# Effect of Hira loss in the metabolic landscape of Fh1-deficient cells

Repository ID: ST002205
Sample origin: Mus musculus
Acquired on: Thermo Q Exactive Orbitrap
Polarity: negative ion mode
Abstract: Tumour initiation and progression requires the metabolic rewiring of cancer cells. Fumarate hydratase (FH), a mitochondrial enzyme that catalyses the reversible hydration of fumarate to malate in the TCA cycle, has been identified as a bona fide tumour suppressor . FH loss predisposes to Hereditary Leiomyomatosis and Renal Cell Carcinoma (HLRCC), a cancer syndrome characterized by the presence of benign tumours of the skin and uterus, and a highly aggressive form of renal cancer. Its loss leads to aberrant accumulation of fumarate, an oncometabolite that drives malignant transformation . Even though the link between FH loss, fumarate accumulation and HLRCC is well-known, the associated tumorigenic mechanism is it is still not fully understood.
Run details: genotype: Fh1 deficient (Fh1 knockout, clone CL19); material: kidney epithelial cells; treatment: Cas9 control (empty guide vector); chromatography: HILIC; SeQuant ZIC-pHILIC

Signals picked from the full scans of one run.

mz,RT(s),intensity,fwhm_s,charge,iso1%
174.955,426,9.1e4,21,-,-
427.132,426,6.6e4,7,-,-
94.925,427,8.2e5,13,-,-
134.944,427,2.8e5,21,1,15
253.942,427,1.4e5,33,-,-
575.060,427,7.6e4,19,-,-
308.010,427,7.5e4,8,-,-
214.049,427,6.7e4,20,-,-
174.947,428,8.6e5,20,-,-
132.947,428,6.9e5,23,-,-
336.899,428,5.0e5,26,1,28
311.913,428,4.8e5,23,-,-
331.920,428,3.6e5,29,-,-
306.013,428,2.3e5,28,-,-
239.004,428,2.0e5,29,-,-
390.887,428,1.9e5,15,1,31
335.903,428,1.8e5,16,-,-
257.925,428,1.5e5,27,-,-
380.906,428,1.4e5,17,-,-
178.055,428,1.4e5,52,-,-
396.866,428,1.1e5,17,-,-
414.877,428,9.2e4,14,-,-
573.064,428,8.2e4,21,-,-
332.917,429,6.5e5,28,1,14
233.925,429,1.7e5,27,-,-
98.974,429,1.4e5,37,-,-
310.903,429,9.3e4,23,-,-
198.061,429,7.8e4,31,-,-
79.956,429,7.6e4,13,-,-
78.959,430,2.5e5,30,-,-
236.929,430,1.4e5,31,-,-
108.902,430,9.4e4,38,-,-
235.931,430,7.1e4,9,-,-
329.923,431,3.7e5,27,-,-
356.916,431,1.1e5,16,-,-
363.972,431,1.0e5,24,-,-
275.936,431,9.8e4,27,-,-
302.929,431,9.2e4,13,-,-
292.892,431,7.1e4,27,-,-
277.932,431,6.7e4,26,-,-
